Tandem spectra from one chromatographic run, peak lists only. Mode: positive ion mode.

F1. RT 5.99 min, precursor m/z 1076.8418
-----
725.557,100%
1076.839,43%
666.486,18%
726.561,12%
542.492,6%
-----

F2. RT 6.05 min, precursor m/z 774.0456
-----
774.048,100%
502.326,11%
526.326,8%
184.068,5%
633.932,5%
444.223,3%
768.572,3%
756.552,3%
682.412,3%
682.445,3%
162.954,3%
621.914,3%
771.551,2%
744.529,2%
652.424,2%
445.220,2%
86.096,1%
766.559,1%
-----

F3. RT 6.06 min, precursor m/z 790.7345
-----
782.567,100%
369.351,87%
703.572,52%
731.461,43%
184.073,40%
404.388,37%
607.470,36%
649.514,30%
605.542,19%
757.556,16%
783.569,16%
756.550,16%
781.565,12%
780.551,11%
-----

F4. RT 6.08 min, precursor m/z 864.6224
-----
806.566,100%
864.620,35%
184.073,10%
540.536,6%
-----

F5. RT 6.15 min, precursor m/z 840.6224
-----
782.569,100%
840.616,32%
184.073,11%
655.559,6%
-----

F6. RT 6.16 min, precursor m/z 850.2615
-----
850.250,100%
355.069,39%
371.098,33%
815.214,19%
445.121,16%
429.090,15%
341.018,10%
184.073,10%
281.054,8%
792.560,6%
519.138,6%
806.566,4%
266.999,4%
577.129,4%
503.105,4%
297.080,3%
223.064,3%
752.599,2%
-----

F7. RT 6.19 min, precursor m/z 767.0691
-----
727.571,100%
705.591,91%
184.073,53%
767.064,27%
581.542,27%
582.543,20%
668.497,20%
645.485,17%
625.510,16%
728.559,15%
626.515,12%
580.534,11%
704.585,11%
544.509,11%
706.529,10%
726.554,8%
725.568,7%
703.570,6%
-----

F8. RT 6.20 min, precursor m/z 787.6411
-----
729.589,100%
184.073,71%
727.571,42%
185.076,8%
646.503,7%
602.525,6%
624.501,6%
207.996,6%
646.480,5%
767.526,5%
744.434,5%
645.482,4%
-----

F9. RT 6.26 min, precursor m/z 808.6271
-----
184.073,100%
185.076,52%
186.077,24%
805.989,9%
125.000,6%
-----

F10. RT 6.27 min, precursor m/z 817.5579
-----
806.570,100%
184.073,28%
807.574,20%
645.480,17%
769.476,16%
808.574,6%
809.577,5%
-----

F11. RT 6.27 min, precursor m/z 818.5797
-----
818.577,100%
807.575,39%
806.564,30%
184.073,23%
808.572,22%
646.484,8%
770.478,7%
717.593,7%
769.482,7%
645.489,6%
771.480,6%
647.482,4%
769.457,3%
760.592,3%
809.591,3%
185.076,2%
550.329,2%
647.506,2%
-----

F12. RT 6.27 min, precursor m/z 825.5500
-----
825.541,100%
184.069,8%
478.333,7%
808.594,6%
623.508,6%
550.316,5%
550.348,4%
806.573,4%
625.483,3%
807.547,2%
697.909,2%
479.348,1%
806.550,1%
785.443,1%
767.599,1%
-----

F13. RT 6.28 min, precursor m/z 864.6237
-----
806.568,100%
864.618,20%
184.073,10%
-----

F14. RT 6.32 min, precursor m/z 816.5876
-----
758.567,100%
816.587,82%
782.568,43%
184.073,42%
783.570,38%
631.555,5%
-----

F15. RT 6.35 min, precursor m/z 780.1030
-----
759.573,100%
758.570,64%
760.573,56%
184.073,46%
721.478,18%
597.485,15%
185.076,6%
575.501,4%
-----

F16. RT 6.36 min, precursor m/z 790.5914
-----
649.518,100%
605.550,55%
782.568,23%
184.073,5%
-----

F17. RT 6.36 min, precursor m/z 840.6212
-----
782.569,100%
655.564,51%
184.073,12%
-----

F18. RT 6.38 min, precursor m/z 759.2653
-----
184.073,100%
185.075,34%
757.143,9%
125.000,8%
-----

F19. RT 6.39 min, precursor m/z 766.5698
-----
758.568,100%
766.560,60%
625.516,35%
184.073,19%
581.540,5%
-----

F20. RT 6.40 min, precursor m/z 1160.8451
-----
780.549,100%
1160.842,91%
758.566,77%
781.554,58%
804.553,54%
782.569,42%
759.574,34%
805.552,29%
783.573,15%
184.073,11%
721.475,8%
-----

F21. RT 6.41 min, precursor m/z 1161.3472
-----
758.572,100%
782.568,93%
1161.339,53%
780.554,42%
781.557,40%
759.572,33%
806.569,29%
805.557,23%
804.550,22%
783.572,20%
184.073,15%
760.575,7%
-----

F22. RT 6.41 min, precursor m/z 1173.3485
-----
780.551,100%
758.566,76%
1173.340,66%
830.566,48%
808.587,34%
782.570,28%
806.569,19%
759.571,17%
804.554,17%
781.552,16%
721.478,11%
184.073,11%
805.553,10%
783.578,10%
597.486,7%
809.598,5%
828.562,5%
771.501,4%
-----

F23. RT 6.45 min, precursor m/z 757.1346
-----
184.073,100%
185.075,7%
576.507,5%
755.549,4%
502.313,4%
-----

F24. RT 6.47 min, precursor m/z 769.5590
-----
758.568,100%
769.553,82%
628.528,38%
184.073,22%
580.536,19%
721.477,14%
759.572,13%
597.484,11%
626.523,8%
627.525,7%
-----

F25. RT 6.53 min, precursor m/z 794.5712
-----
794.576,100%
785.584,26%
184.073,24%
784.581,22%
786.588,20%
780.549,16%
653.539,14%
782.563,14%
758.565,13%
787.596,7%
781.550,7%
721.471,3%
747.491,3%
783.570,3%
759.570,3%
185.076,3%
621.488,2%
623.501,2%
-----

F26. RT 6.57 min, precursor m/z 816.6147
-----
758.570,100%
184.073,16%
631.565,5%
-----

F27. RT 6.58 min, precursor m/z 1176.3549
-----
784.585,100%
1176.338,34%
785.585,28%
758.570,18%
808.582,17%
759.575,13%
809.589,12%
184.072,10%
782.565,9%
786.587,7%
807.573,7%
783.573,6%
760.574,6%
780.554,5%
806.572,5%
781.562,4%
-----

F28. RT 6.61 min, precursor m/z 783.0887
-----
184.073,100%
781.553,10%
780.549,10%
758.568,8%
185.076,7%
759.572,7%
-----

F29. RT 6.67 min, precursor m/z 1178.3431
-----
1178.344,100%
806.565,70%
784.585,57%
766.571,39%
788.557,32%
785.604,24%
184.072,16%
767.575,13%
786.610,11%
807.562,10%
785.568,9%
758.568,9%
789.568,9%
760.568,7%
753.601,7%
754.594,6%
732.622,6%
731.602,5%
-----

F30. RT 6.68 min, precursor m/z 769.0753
-----
184.073,100%
753.590,49%
731.605,38%
628.537,25%
627.533,25%
185.076,24%
769.078,15%
186.078,10%
694.504,8%
623.503,6%
747.484,5%
754.593,4%
-----

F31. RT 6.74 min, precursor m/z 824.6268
-----
766.574,100%
184.072,16%
-----

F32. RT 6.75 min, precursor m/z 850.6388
-----
792.589,100%
850.639,22%
184.073,13%
735.575,4%
-----

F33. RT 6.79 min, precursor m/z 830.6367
-----
772.587,100%
184.073,23%
771.490,13%
647.501,11%
743.577,10%
-----

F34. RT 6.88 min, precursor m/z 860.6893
-----
760.583,100%
184.073,82%
761.585,78%
800.526,7%
-----

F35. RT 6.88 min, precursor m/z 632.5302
-----
632.525,100%
615.497,74%
337.274,52%
335.259,52%
597.489,44%
261.225,5%
259.203,5%
339.294,3%
-----

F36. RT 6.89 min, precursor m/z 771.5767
-----
760.583,100%
184.073,82%
723.491,15%
185.077,11%
761.587,11%
599.497,10%
-----

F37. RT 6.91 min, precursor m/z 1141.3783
-----
760.583,100%
761.584,91%
762.589,20%
184.073,10%
-----

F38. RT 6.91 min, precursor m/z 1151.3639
-----
782.564,100%
760.584,89%
1151.360,50%
783.567,12%
761.594,11%
184.074,9%
723.487,5%
-----

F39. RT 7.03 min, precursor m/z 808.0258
-----
787.602,100%
786.600,64%
788.605,43%
184.073,34%
749.506,10%
625.511,8%
-----

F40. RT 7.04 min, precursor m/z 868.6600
-----
810.600,100%
868.649,18%
184.072,11%
-----

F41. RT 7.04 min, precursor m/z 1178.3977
-----
786.604,100%
810.605,65%
760.580,42%
809.582,39%
787.607,38%
808.568,29%
184.073,24%
783.575,22%
810.573,19%
788.615,18%
784.590,16%
811.601,15%
761.584,14%
787.560,9%
759.568,8%
782.541,6%
749.515,6%
811.631,6%
-----

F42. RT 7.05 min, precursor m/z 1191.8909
-----
786.601,100%
787.601,60%
810.601,53%
811.608,29%
1191.889,13%
809.585,12%
808.589,8%
788.603,7%
-----

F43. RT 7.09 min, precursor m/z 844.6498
-----
786.599,100%
844.647,23%
184.073,12%
-----

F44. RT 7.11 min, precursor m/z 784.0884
-----
184.073,100%
185.076,5%
-----

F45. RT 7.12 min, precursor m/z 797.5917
-----
786.601,100%
184.073,99%
749.508,13%
787.608,13%
625.513,10%
185.075,8%
-----

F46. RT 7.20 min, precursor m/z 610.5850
-----
610.584,100%
575.494,26%
59.064,12%
593.505,11%
314.277,10%
336.261,7%
313.272,6%
337.263,6%
315.280,5%
369.349,4%
283.262,3%
335.259,3%
534.528,3%
338.278,2%
339.280,2%
312.262,2%
264.269,2%
592.563,2%
-----

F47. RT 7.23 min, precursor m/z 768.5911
-----
768.582,100%
627.533,31%
184.073,14%
341.306,3%
-----

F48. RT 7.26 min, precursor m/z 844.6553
-----
786.601,100%
184.073,21%
682.632,8%
-----

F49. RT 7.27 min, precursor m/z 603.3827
-----
88.114,100%
88.073,57%
370.362,24%
-----

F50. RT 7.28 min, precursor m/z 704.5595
-----
704.565,100%
563.540,76%
184.073,17%
185.076,3%
-----

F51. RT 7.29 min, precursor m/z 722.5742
-----
581.540,100%
722.575,92%
580.538,14%
579.533,10%
184.073,10%
-----

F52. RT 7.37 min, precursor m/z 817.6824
-----
759.636,100%
817.678,58%
184.073,28%
758.515,13%
-----

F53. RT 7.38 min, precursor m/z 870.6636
-----
812.617,100%
870.655,39%
184.073,10%
-----

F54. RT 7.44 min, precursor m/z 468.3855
-----
468.389,100%
283.175,70%
177.114,16%
133.085,12%
451.366,12%
89.061,8%
195.121,5%
451.351,4%
433.446,4%
-----

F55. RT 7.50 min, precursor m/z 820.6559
-----
762.599,100%
184.073,18%
-----

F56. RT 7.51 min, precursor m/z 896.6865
-----
838.631,100%
184.073,11%
-----

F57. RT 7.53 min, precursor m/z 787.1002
-----
184.073,100%
185.077,9%
784.586,8%
785.587,6%
762.597,6%
763.600,5%
-----

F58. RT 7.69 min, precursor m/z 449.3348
-----
449.341,100%
59.064,48%
419.313,16%
410.311,4%
-----

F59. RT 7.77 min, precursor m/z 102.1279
-----
102.129,100%
60.048,56%
60.085,21%
58.068,13%
74.099,10%
72.082,3%
-----

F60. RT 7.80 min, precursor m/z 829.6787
-----
829.674,100%
184.072,19%
821.650,5%
822.662,4%
770.486,2%
769.531,2%
646.487,2%
762.577,1%
639.596,1%
822.627,1%
810.599,1%
771.626,1%
824.645,1%
812.476,1%
811.645,1%
786.540,1%
778.543,1%
730.568,1%
-----

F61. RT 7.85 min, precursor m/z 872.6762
-----
814.678,100%
184.073,27%
813.686,5%
-----

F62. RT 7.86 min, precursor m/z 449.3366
-----
449.334,100%
59.064,75%
419.315,10%
428.826,6%
419.339,6%
264.267,4%
-----

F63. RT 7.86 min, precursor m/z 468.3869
-----
468.388,100%
283.175,57%
133.087,13%
451.355,11%
89.063,8%
177.111,7%
451.373,5%
239.140,4%
-----

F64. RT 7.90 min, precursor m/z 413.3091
-----
413.313,100%
404.309,49%
301.148,42%
189.020,13%
162.944,7%
264.269,6%
378.281,5%
-----

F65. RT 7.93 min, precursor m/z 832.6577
-----
832.657,100%
774.635,12%
649.514,6%
184.072,5%
361.267,4%
792.545,2%
773.491,2%
472.352,2%
773.518,2%
691.617,2%
803.106,2%
630.611,2%
773.549,1%
612.591,1%
691.586,1%
813.693,1%
774.582,1%
630.633,1%
-----

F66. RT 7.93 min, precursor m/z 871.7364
-----
813.684,100%
184.073,18%
871.736,15%
-----

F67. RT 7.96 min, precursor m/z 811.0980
-----
184.073,100%
751.580,93%
627.589,67%
792.667,26%
752.583,24%
630.618,17%
787.656,16%
626.578,14%
786.598,11%
808.567,9%
776.583,7%
652.604,7%
264.269,6%
750.564,6%
628.590,5%
793.684,5%
631.624,4%
-----

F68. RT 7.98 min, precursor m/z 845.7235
-----
787.668,100%
184.074,18%
845.719,18%
-----

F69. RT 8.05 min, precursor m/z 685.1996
-----
685.205,100%
430.091,19%
342.017,11%
356.066,7%
341.015,6%
355.067,6%
221.087,5%
429.079,4%
429.096,3%
281.047,2%
639.165,2%
147.068,2%
248.980,1%
400.992,1%
73.053,1%
208.035,1%
268.004,1%
490.047,1%
-----

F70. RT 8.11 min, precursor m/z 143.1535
-----
143.155,100%
101.109,16%
59.064,13%
102.093,10%
84.083,8%
60.051,3%
125.110,1%
58.071,1%
102.126,1%
-----

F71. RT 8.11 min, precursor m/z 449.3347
-----
59.063,100%
449.340,91%
419.331,9%
-----

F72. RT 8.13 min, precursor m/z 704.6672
-----
704.666,100%
184.074,25%
59.064,10%
185.074,5%
628.619,2%
370.353,2%
-----

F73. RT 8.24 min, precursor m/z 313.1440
-----
149.023,100%
91.055,83%
313.142,48%
205.084,47%
296.194,7%
239.071,6%
254.181,5%
105.034,5%
-----

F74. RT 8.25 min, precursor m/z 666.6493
-----
666.646,100%
631.552,12%
648.623,11%
59.064,6%
649.561,6%
342.311,3%
343.312,3%
341.306,3%
311.296,2%
364.296,2%
630.611,2%
365.292,2%
282.279,2%
551.502,2%
363.294,2%
290.258,1%
590.580,1%
337.273,1%
-----

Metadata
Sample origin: Homo sapiens
Sample: method: positive mode; clinical group: Sudden Infant Death Syndrome; material: postmortem serum
Project: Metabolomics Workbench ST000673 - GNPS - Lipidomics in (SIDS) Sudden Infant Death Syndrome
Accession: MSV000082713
